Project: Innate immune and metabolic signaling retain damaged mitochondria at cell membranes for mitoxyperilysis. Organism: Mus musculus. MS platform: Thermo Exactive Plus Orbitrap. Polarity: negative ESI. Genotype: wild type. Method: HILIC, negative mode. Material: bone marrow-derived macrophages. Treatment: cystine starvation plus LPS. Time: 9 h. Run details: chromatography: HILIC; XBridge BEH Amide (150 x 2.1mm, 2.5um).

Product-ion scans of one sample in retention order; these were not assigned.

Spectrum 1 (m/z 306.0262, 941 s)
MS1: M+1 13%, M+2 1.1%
LARGE: m/z 59.013 60.017 141.017 142.020

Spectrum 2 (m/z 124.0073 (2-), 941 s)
LARGE: m/z 79.957 124.007
SMALL: m/z 64.970 106.981

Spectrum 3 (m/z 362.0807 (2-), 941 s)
LARGE: m/z 116.072
MEDIUM: m/z 59.013 198.075
SMALL: m/z 141.017

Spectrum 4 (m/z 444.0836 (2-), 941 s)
LARGE: m/z 116.072 198.075
MEDIUM: m/z 59.013 141.017
SMALL: m/z 116.972

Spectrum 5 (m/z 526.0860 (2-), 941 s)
LARGE: m/z 116.072 141.017 198.075
MEDIUM: m/z 59.013

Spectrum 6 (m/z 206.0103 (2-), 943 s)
LARGE: m/z 124.007
SMALL: m/z 79.957

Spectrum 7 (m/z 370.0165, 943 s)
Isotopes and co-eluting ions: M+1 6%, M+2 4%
LARGE: m/z 124.007
SMALL: m/z 206.010

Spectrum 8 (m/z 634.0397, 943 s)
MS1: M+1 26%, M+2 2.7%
LARGE: m/z 141.017 142.020
MEDIUM: m/z 59.013
SMALL: m/z 60.017 223.020

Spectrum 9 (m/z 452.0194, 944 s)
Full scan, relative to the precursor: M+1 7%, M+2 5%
LARGE: m/z 124.007
MEDIUM: m/z 206.010
SMALL: m/z 59.013 141.017

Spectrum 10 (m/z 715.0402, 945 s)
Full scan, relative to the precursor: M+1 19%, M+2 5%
LARGE: m/z 141.017
MEDIUM: m/z 59.013
SMALL: m/z 223.020

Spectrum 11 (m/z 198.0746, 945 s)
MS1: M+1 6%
LARGE: m/z 116.072
SMALL: m/z 59.013

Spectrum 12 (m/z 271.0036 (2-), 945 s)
LARGE: m/z 124.007
SMALL: m/z 79.957

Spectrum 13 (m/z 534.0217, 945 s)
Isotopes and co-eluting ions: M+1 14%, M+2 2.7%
LARGE: m/z 124.007
MEDIUM: m/z 206.010
SMALL: m/z 59.013 141.017

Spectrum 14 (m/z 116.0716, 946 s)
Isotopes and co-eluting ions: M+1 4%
LARGE: m/z 116.072

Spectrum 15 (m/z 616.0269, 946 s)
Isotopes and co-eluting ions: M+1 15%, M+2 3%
LARGE: m/z 124.007 206.010
MEDIUM: m/z 141.017
SMALL: m/z 59.013

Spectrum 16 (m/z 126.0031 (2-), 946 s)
LARGE: m/z 81.953 126.003
SMALL: m/z 66.966 81.961 108.977

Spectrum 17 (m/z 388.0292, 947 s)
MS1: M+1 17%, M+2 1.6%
LARGE: m/z 59.013 141.017 142.020
MEDIUM: m/z 60.017

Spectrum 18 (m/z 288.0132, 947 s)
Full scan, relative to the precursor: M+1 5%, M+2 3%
LARGE: m/z 124.007
SMALL: m/z 79.957

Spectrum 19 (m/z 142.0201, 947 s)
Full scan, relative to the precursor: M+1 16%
LARGE: m/z 59.013 60.017

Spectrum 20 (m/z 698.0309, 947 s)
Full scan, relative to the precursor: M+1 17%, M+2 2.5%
LARGE: m/z 124.007 141.017 206.010
SMALL: m/z 59.013

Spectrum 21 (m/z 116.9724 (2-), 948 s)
LARGE: m/z 59.013
MEDIUM: m/z 116.972

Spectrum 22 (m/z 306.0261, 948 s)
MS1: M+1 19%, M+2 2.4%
LARGE: m/z 59.013 60.017 141.017 142.020

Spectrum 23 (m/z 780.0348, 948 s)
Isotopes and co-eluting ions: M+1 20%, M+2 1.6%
LARGE: m/z 124.007 141.017 206.010
SMALL: m/z 59.013 223.020

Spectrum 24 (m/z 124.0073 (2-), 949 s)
LARGE: m/z 79.957 124.007
SMALL: m/z 64.970 80.965 106.981

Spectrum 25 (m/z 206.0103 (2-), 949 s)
LARGE: m/z 124.007
SMALL: m/z 79.957

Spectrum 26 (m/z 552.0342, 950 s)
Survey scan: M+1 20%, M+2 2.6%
LARGE: m/z 141.017 142.020
MEDIUM: m/z 59.013
SMALL: m/z 60.017

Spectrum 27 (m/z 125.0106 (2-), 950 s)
LARGE: m/z 79.957 125.011
MEDIUM: m/z 80.956
SMALL: m/z 64.970 80.961 107.984

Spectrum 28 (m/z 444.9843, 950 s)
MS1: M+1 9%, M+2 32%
LARGE: m/z 116.972
MEDIUM: m/z 141.017
SMALL: m/z 59.013 116.072

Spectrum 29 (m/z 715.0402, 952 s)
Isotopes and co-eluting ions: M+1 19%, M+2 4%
LARGE: m/z 141.017
MEDIUM: m/z 59.013
SMALL: m/z 223.020

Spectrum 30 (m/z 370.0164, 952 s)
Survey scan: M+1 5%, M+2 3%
LARGE: m/z 124.007
SMALL: m/z 79.957 206.010

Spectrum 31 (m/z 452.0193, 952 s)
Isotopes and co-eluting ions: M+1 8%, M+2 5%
LARGE: m/z 124.007
MEDIUM: m/z 206.010
SMALL: m/z 59.013 141.017

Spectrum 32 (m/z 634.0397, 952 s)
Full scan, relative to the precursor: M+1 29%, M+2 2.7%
LARGE: m/z 141.017 142.020
MEDIUM: m/z 59.013
SMALL: m/z 60.017 223.020

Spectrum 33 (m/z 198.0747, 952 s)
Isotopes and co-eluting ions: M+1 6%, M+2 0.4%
LARGE: m/z 116.072
SMALL: m/z 59.013

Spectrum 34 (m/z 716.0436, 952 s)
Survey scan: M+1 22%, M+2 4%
LARGE: m/z 141.017
MEDIUM: m/z 59.013 142.020
SMALL: m/z 60.017 223.020 224.023

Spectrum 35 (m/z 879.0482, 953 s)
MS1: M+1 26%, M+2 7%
LARGE: m/z 141.017
MEDIUM: m/z 223.020
SMALL: m/z 305.023

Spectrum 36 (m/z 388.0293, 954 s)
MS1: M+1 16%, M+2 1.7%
LARGE: m/z 59.013 141.017 142.020
MEDIUM: m/z 60.017

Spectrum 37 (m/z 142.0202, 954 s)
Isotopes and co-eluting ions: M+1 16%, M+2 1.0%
LARGE: m/z 59.013 60.017

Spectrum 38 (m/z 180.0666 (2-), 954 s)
LARGE: m/z 119.050 163.040 180.067
MEDIUM: m/z 72.009 93.034
SMALL: m/z 74.024 106.042 107.050 134.061 136.077

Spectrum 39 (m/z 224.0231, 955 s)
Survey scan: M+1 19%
LARGE: m/z 59.013 60.017
MEDIUM: m/z 141.017 142.020

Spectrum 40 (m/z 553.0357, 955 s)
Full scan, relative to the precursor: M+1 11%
LARGE: m/z 141.017 143.021
MEDIUM: m/z 59.013 142.020
SMALL: m/z 60.017 61.018

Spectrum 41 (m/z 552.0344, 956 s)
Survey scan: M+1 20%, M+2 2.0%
LARGE: m/z 141.017 142.020
MEDIUM: m/z 59.013
SMALL: m/z 60.017

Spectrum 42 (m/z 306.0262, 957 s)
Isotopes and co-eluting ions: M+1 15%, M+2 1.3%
LARGE: m/z 59.013 60.017 141.017 142.020

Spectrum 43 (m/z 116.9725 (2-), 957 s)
LARGE: m/z 59.013
MEDIUM: m/z 116.972
SMALL: m/z 73.029

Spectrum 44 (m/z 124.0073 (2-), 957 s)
LARGE: m/z 79.957 124.007
SMALL: m/z 106.981

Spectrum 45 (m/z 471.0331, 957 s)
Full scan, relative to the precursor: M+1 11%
LARGE: m/z 59.013 141.017 143.021
MEDIUM: m/z 142.020
SMALL: m/z 60.017 61.018

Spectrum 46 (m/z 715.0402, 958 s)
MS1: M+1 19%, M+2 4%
LARGE: m/z 141.017
MEDIUM: m/z 59.013
SMALL: m/z 223.020

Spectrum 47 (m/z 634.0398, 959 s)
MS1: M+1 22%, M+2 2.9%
LARGE: m/z 141.017 142.020
MEDIUM: m/z 59.013
SMALL: m/z 60.017 223.020

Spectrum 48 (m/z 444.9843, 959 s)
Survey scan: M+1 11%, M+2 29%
LARGE: m/z 116.972
MEDIUM: m/z 141.017
SMALL: m/z 59.013

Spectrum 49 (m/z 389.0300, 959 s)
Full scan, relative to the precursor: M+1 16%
LARGE: m/z 59.013 141.017 143.021
MEDIUM: m/z 61.018 142.020
SMALL: m/z 60.017

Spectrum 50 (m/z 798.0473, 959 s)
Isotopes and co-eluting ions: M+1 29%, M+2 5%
LARGE: m/z 141.017
MEDIUM: m/z 59.013 142.020
SMALL: m/z 223.020 224.023

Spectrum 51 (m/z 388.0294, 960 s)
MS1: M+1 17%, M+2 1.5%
LARGE: m/z 59.013 141.017 142.020
MEDIUM: m/z 60.017

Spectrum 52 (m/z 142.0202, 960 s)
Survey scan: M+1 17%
LARGE: m/z 59.013 60.017

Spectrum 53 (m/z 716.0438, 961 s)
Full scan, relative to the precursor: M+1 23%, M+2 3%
LARGE: m/z 141.017
MEDIUM: m/z 59.013 142.020
SMALL: m/z 60.017 223.020 224.023

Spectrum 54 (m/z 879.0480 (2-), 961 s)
LARGE: m/z 141.017
MEDIUM: m/z 223.020 305.023

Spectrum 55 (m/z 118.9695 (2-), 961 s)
LARGE: m/z 59.013
MEDIUM: m/z 76.970 94.980
SMALL: m/z 71.013 118.969

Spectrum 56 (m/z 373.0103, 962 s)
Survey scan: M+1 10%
LARGE: m/z 59.013 127.001 141.017

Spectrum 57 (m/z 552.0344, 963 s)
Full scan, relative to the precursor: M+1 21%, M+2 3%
LARGE: m/z 141.017 142.020
MEDIUM: m/z 59.013
SMALL: m/z 60.017

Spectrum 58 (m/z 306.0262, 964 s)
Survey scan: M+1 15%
LARGE: m/z 59.013 60.017 141.017 142.020

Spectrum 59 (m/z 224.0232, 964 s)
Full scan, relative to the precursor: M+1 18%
LARGE: m/z 59.013 60.017
MEDIUM: m/z 141.017 142.020

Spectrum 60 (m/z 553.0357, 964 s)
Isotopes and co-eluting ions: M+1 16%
LARGE: m/z 141.017 143.021
MEDIUM: m/z 59.013 142.020
SMALL: m/z 60.017 61.017

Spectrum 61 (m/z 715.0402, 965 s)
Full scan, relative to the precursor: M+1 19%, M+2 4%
LARGE: m/z 141.017
MEDIUM: m/z 59.013
SMALL: m/z 223.020

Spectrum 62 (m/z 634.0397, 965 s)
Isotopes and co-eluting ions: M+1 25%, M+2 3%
LARGE: m/z 141.017 142.020
MEDIUM: m/z 59.013
SMALL: m/z 60.017 223.020

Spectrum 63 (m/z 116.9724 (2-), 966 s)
LARGE: m/z 59.013
MEDIUM: m/z 116.973
SMALL: m/z 73.029 74.961

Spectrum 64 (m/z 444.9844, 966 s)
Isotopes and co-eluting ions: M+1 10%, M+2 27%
LARGE: m/z 116.972
MEDIUM: m/z 141.017
SMALL: m/z 59.013

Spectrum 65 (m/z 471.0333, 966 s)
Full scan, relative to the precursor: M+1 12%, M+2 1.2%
LARGE: m/z 59.013 141.017 143.021
MEDIUM: m/z 142.020
SMALL: m/z 60.017 61.018

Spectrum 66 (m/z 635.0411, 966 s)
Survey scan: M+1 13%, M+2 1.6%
LARGE: m/z 141.017
MEDIUM: m/z 59.013 142.020 143.021
SMALL: m/z 60.017 61.017 223.020

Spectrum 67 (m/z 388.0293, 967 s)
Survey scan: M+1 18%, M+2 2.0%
LARGE: m/z 59.013 141.017 142.020
MEDIUM: m/z 60.017

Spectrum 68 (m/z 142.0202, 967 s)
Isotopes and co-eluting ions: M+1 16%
LARGE: m/z 59.013 60.017
SMALL: m/z 142.020

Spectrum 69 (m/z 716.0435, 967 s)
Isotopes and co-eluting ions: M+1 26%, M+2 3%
LARGE: m/z 141.017
MEDIUM: m/z 59.013 142.020
SMALL: m/z 223.020 224.023

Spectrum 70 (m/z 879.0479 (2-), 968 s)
LARGE: m/z 141.017
MEDIUM: m/z 223.020
SMALL: m/z 305.023

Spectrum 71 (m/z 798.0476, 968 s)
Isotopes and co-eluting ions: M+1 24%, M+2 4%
LARGE: m/z 141.017
MEDIUM: m/z 59.013 142.020
SMALL: m/z 223.020 224.023

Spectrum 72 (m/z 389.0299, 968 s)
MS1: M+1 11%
LARGE: m/z 59.013 141.017 143.021
MEDIUM: m/z 61.018 142.020
SMALL: m/z 60.017

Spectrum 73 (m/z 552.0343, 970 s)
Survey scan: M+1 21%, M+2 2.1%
LARGE: m/z 141.017 142.020
MEDIUM: m/z 59.013
SMALL: m/z 60.017

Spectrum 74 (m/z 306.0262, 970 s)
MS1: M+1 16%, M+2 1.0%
LARGE: m/z 59.013 60.017 141.017 142.020

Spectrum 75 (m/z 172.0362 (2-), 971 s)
LARGE: m/z 79.957 172.036
MEDIUM: m/z 219.081
SMALL: m/z 80.965 93.973 106.981 151.007 191.050 235.076 237.091

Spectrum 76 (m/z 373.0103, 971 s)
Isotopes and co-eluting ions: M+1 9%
LARGE: m/z 59.013 127.001 141.017

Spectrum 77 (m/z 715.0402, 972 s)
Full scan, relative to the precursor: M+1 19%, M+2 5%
LARGE: m/z 141.017
MEDIUM: m/z 59.013
SMALL: m/z 223.020

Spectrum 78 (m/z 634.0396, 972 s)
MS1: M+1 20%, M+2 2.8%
LARGE: m/z 141.017 142.020
MEDIUM: m/z 59.013
SMALL: m/z 60.017 223.020

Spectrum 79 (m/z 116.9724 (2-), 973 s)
LARGE: m/z 59.013
MEDIUM: m/z 116.972
SMALL: m/z 73.029 74.961

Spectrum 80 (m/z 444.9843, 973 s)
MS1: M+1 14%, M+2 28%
LARGE: m/z 116.972
MEDIUM: m/z 141.017
SMALL: m/z 59.013

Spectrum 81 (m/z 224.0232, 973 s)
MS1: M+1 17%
LARGE: m/z 59.013 60.017
MEDIUM: m/z 141.017 142.020

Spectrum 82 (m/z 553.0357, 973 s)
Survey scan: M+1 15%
LARGE: m/z 59.013 141.017 143.021
MEDIUM: m/z 142.020
SMALL: m/z 60.017 61.018

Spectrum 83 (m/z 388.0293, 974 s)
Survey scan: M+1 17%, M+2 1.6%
LARGE: m/z 59.013 141.017 142.020
MEDIUM: m/z 60.017

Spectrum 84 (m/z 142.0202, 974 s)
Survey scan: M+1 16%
LARGE: m/z 59.013 60.017

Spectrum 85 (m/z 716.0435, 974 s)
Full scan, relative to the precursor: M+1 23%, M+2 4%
LARGE: m/z 141.017
MEDIUM: m/z 59.013 142.020
SMALL: m/z 60.017 223.020 224.023

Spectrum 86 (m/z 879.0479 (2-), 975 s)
LARGE: m/z 141.017
MEDIUM: m/z 223.020
SMALL: m/z 305.023

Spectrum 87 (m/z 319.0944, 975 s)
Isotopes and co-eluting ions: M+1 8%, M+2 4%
LARGE: m/z 237.091
SMALL: m/z 79.957

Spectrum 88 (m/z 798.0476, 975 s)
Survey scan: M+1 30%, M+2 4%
LARGE: m/z 141.017
MEDIUM: m/z 59.013 142.020
SMALL: m/z 223.020 224.023

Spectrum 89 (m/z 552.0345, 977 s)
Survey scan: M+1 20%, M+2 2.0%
LARGE: m/z 141.017 142.020
MEDIUM: m/z 59.013
SMALL: m/z 60.017

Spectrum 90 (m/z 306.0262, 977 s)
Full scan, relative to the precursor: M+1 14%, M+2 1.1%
LARGE: m/z 59.013 60.017 141.017 142.020
SMALL: m/z 237.091 238.095

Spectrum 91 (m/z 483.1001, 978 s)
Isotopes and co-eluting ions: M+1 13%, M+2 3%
LARGE: m/z 237.091
SMALL: m/z 59.013

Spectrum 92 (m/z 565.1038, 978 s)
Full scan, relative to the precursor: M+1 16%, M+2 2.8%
LARGE: m/z 237.091
SMALL: m/z 59.013 141.017 319.095

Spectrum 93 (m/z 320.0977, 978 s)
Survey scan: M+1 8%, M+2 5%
LARGE: m/z 238.095
MEDIUM: m/z 237.091
SMALL: m/z 79.957

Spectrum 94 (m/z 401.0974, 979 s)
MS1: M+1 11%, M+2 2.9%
LARGE: m/z 237.091

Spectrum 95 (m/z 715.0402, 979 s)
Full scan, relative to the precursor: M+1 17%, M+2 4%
LARGE: m/z 141.017
MEDIUM: m/z 59.013
SMALL: m/z 223.020 237.091

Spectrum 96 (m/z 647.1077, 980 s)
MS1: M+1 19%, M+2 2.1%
LARGE: m/z 237.091
MEDIUM: m/z 141.017
SMALL: m/z 59.013 319.095

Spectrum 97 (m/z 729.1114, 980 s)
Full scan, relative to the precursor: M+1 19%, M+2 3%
LARGE: m/z 237.091
MEDIUM: m/z 141.017 319.095
SMALL: m/z 59.013

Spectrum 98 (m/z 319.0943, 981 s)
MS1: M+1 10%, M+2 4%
LARGE: m/z 237.091
SMALL: m/z 79.957

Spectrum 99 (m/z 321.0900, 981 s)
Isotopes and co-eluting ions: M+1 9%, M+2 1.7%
LARGE: m/z 239.087
MEDIUM: m/z 237.091
SMALL: m/z 81.953 238.095

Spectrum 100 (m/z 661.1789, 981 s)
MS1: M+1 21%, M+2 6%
LARGE: m/z 237.091

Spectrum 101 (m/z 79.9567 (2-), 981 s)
LARGE: m/z 79.957
SMALL: m/z 56.200 59.242 61.139 61.263 62.733 64.684 71.395 75.540 84.384

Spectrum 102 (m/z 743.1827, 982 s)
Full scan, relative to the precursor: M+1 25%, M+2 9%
LARGE: m/z 237.091
SMALL: m/z 319.094 497.172

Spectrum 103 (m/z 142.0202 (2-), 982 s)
LARGE: m/z 59.013 60.017

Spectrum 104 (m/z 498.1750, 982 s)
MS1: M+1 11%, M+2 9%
LARGE: m/z 237.091 238.095
SMALL: m/z 79.957

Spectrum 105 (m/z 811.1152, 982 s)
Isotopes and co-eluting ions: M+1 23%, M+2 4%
LARGE: m/z 141.017 237.091
MEDIUM: m/z 319.094
SMALL: m/z 59.013

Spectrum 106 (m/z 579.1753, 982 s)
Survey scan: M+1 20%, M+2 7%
LARGE: m/z 237.091

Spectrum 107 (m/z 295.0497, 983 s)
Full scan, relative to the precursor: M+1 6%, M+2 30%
LARGE: m/z 237.091
SMALL: m/z 79.957 295.050

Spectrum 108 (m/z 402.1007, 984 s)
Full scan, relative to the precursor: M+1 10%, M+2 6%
LARGE: m/z 237.091 238.095
SMALL: m/z 79.957

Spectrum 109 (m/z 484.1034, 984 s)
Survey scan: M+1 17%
LARGE: m/z 237.091 238.095
SMALL: m/z 59.013 79.957 141.017

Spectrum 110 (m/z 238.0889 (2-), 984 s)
LARGE: m/z 79.957
MEDIUM: m/z 80.956 106.981
SMALL: m/z 80.965 208.085

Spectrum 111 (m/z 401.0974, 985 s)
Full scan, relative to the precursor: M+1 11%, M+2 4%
LARGE: m/z 237.091

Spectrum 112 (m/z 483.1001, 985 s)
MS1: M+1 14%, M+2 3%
LARGE: m/z 237.091

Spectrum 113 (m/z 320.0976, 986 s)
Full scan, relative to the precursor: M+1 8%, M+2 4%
LARGE: m/z 238.095
MEDIUM: m/z 237.091
SMALL: m/z 79.957

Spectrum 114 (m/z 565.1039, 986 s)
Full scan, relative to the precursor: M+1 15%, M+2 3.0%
LARGE: m/z 237.091
SMALL: m/z 59.013 141.017 319.095

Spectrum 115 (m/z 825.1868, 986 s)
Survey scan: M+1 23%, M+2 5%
LARGE: m/z 237.091
SMALL: m/z 319.095 497.172

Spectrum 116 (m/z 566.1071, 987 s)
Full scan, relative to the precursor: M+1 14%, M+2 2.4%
LARGE: m/z 237.091 238.095
MEDIUM: m/z 141.017
SMALL: m/z 59.013 79.957 142.020 319.095 320.098

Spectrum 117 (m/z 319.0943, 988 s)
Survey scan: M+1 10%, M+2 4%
LARGE: m/z 237.091
SMALL: m/z 79.957

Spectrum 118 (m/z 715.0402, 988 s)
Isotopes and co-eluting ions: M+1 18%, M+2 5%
LARGE: m/z 141.017
MEDIUM: m/z 59.013
SMALL: m/z 223.020
